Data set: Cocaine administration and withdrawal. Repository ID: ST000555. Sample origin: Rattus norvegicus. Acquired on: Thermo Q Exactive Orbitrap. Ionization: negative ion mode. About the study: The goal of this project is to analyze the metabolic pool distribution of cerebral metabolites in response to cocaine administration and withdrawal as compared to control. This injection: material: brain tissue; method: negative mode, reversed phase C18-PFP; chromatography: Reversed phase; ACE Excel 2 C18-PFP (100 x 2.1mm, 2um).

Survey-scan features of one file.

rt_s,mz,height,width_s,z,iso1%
92,301.2,8.1e3,2,-,-
92,475.2,6.5e3,3,-,-
92,216.1,3.9e4,2,1,14
92,622.0,3.8e4,2,1,28
92,302.1,7.6e3,2,-,-
93,206.1,3.5e4,2,1,13
93,274.1,1.7e4,2,-,-
93,259.2,1.4e4,1,-,-
93,229.2,7.6e3,2,-,-
93,299.2,6.5e3,3,-,-
93,811.1,4.8e4,2,1,40
93,257.1,2.2e4,2,-,-
93,476.2,1.4e4,2,1,41
93,612.1,1.3e4,2,1,41
93,680.0,1.2e4,2,1,69
93,627.1,1.2e4,2,-,-
93,606.1,9.2e3,2,1,38
93,833.2,8.8e3,3,1,30
93,427.2,8.6e3,3,1,38
93,228.1,7.8e3,3,-,-
93,629.1,7.4e3,2,-,-
94,567.2,3.1e4,2,1,28
94,451.0,1.4e4,3,-,-
94,444.2,1.4e4,2,-,-
94,452.1,1.2e4,4,-,-
94,973.0,8.7e3,2,1,67
94,468.2,8.2e3,2,-,-
94,835.1,1.9e4,3,-,-
94,736.2,1.2e4,2,1,36
94,712.1,8.6e3,2,-,-
94,301.2,7.7e3,2,-,-
94,214.1,7.2e3,2,-,-
94,719.3,7.2e3,3,1,51
94,135.0,4.4e4,2,-,-
94,802.1,4.2e4,4,-,-
94,330.1,3.2e4,2,1,19
94,810.7,8.3e3,5,-,-
94,307.1,7.4e3,3,-,-
94,324.9,7.1e3,2,-,-
94,865.5,6.7e3,2,1,44
94,826.0,6.6e3,2,-,-
95,543.1,1.2e4,2,1,30
95,210.2,1.0e4,2,-,-
95,293.2,9.9e3,2,1,29
95,557.2,9.2e3,2,1,44
95,420.2,1.9e4,2,-,-
95,229.1,1.6e4,2,1,16
96,591.3,2.5e4,2,1,41
96,378.2,1.1e4,2,-,-
96,393.1,1.1e4,2,-,-
96,566.5,9.4e3,1,-,-
96,369.1,3.6e4,2,-,-
96,761.2,3.5e4,2,1,21
96,372.2,2.4e4,2,1,35
96,753.1,1.9e4,1,1,32
96,760.5,7.1e3,3,-,-
96,972.0,6.7e3,2,-,-
97,946.0,1.0e4,1,1,56
97,663.0,9.5e3,2,-,-
97,934.3,8.6e3,3,-,-
97,243.2,8.0e3,2,-,-
97,847.9,5.8e4,1,1,50
97,694.9,3.2e4,2,1,27
97,259.2,3.1e4,2,1,10
97,977.7,1.9e4,2,-,-
97,870.2,1.2e4,2,1,59
97,126.0,1.1e4,1,-,-
97,825.1,8.3e3,4,-,-
97,374.1,8.1e3,3,-,-
97,327.9,7.5e3,1,1,28
97,322.2,7.2e3,2,-,-
98,768.9,1.8e4,3,-,-
98,316.2,1.4e4,2,-,-
98,330.1,1.3e4,2,-,-
98,587.2,1.2e4,2,1,52
98,895.8,1.0e4,1,1,49
98,650.2,6.6e3,3,-,-
98,383.2,1.5e4,2,-,-
98,134.0,1.5e4,2,-,-
98,314.2,1.2e4,2,-,-
98,228.0,1.0e4,2,-,-
98,434.2,8.3e3,7,-,-
98,452.1,1.0e4,9,-,-
98,435.2,8.0e3,4,-,-
99,251.1,2.3e4,2,-,-
99,355.3,2.3e4,2,1,36
99,419.2,1.2e4,4,-,-
99,245.0,9.9e3,2,-,-
99,677.3,8.8e3,2,-,-
99,445.2,8.5e3,2,-,-
99,325.2,7.6e3,3,-,-
99,370.2,2.1e4,2,1,31
99,436.2,1.8e4,2,-,-
99,542.3,1.7e4,3,-,-
99,590.1,1.2e4,1,-,-
99,454.2,9.2e3,3,-,-
99,618.4,8.2e3,3,-,-
100,344.1,5.3e4,2,1,18
100,137.0,1.3e4,4,-,-
100,158.1,1.1e4,2,-,-
100,291.2,9.3e3,2,1,31
100,443.3,8.1e3,2,-,-
100,549.1,7.1e3,3,-,-
100,317.2,6.7e3,4,-,-
101,484.8,3.6e4,1,1,22
101,192.1,3.0e4,2,1,17
101,164.1,2.2e4,2,-,-
101,437.3,1.6e4,2,1,44
101,777.6,1.1e4,3,-,-
101,488.1,6.7e3,4,-,-
101,157.1,3.8e4,2,-,-
101,544.1,1.7e4,1,1,29
101,421.0,1.4e4,2,-,-
101,269.1,1.2e4,1,1,30
101,955.3,8.2e3,2,1,86
102,176.0,4.7e4,3,1,14
102,475.2,1.7e4,2,-,-
102,355.2,1.3e4,2,-,-
102,266.2,6.5e3,2,-,-
102,441.1,6.5e3,3,-,-
102,227.1,3.1e4,2,1,15
102,250.0,2.6e4,2,-,-
102,259.2,2.1e4,2,-,-
102,400.2,2.1e4,2,-,-
102,175.1,1.3e4,2,-,-
102,635.3,8.3e3,4,1,54
102,129.1,8.1e3,3,-,-
102,455.2,7.2e3,3,1,48
103,160.1,2.0e4,2,-,-
103,395.2,8.8e3,2,-,-
103,381.3,8.6e3,2,-,-
103,207.0,6.4e3,1,-,-
103,314.1,3.8e4,2,1,22
103,739.0,1.8e4,2,1,26
103,229.2,1.0e4,2,-,-
103,761.3,7.7e3,3,-,-
103,976.4,7.1e3,3,-,-
104,244.1,1.3e4,2,-,-
104,239.2,7.9e3,2,-,-
104,331.1,7.5e3,3,-,-
104,257.1,3.7e4,2,-,-
104,238.1,2.3e4,2,-,-
104,256.3,1.6e4,2,-,-
104,281.2,1.4e4,2,-,-
104,125.0,1.4e4,2,-,-
104,263.2,1.3e4,2,1,25
104,454.2,7.6e3,3,-,-
105,258.1,2.2e4,2,-,-
105,854.2,1.6e4,5,1,57
105,447.3,1.1e4,2,1,46
105,401.2,1.0e4,2,-,-
105,410.2,2.4e4,2,-,-
105,259.2,1.8e4,2,1,18
105,288.1,1.1e4,2,-,-
105,328.2,8.0e3,2,-,-
106,298.2,9.8e3,2,-,-
106,549.3,7.4e3,3,-,-
106,468.4,7.1e3,4,-,-
106,383.2,2.2e4,2,1,26
106,719.4,1.5e4,2,1,43
106,562.2,7.7e3,2,-,-
106,782.3,7.0e3,4,-,-
106,279.1,4.9e4,2,1,24
106,356.2,2.2e4,2,1,18
106,467.2,7.0e3,7,-,-
107,426.2,4.7e4,2,1,23
107,208.1,4.6e4,2,1,12
107,284.2,1.0e4,2,-,-
107,544.1,8.0e3,4,-,-
107,313.1,4.3e4,2,-,-
107,541.9,1.2e4,2,1,32
108,257.1,1.9e4,2,-,-
108,252.2,1.5e4,2,-,-
108,404.2,7.0e3,3,-,-
108,976.8,1.8e4,2,1,76
108,458.2,1.6e4,2,-,-
108,684.3,1.5e4,2,1,40
108,739.0,1.0e4,4,-,-
108,663.2,8.1e3,3,-,-
108,493.1,6.9e3,2,1,41
109,202.1,3.0e4,2,1,14
109,609.2,2.5e4,2,1,32
109,130.1,2.2e4,2,-,-
109,705.1,7.0e3,4,-,-
109,201.3,6.8e3,3,-,-
109,607.2,3.7e4,2,1,36
109,522.2,1.3e4,2,1,49
109,190.1,1.1e4,2,-,-
109,922.2,1.1e4,3,-,-
109,593.3,7.6e3,4,-,-
110,395.2,4.6e4,2,1,15
110,281.1,3.5e4,2,1,21
110,924.2,7.5e3,3,-,-
110,525.8,1.0e4,2,-,-
110,227.2,9.2e3,2,-,-
111,243.1,4.6e4,2,1,15
111,153.1,1.3e4,2,-,-
111,419.2,8.6e3,2,-,-
111,759.1,4.0e4,2,1,22
111,443.2,1.9e4,2,1,47
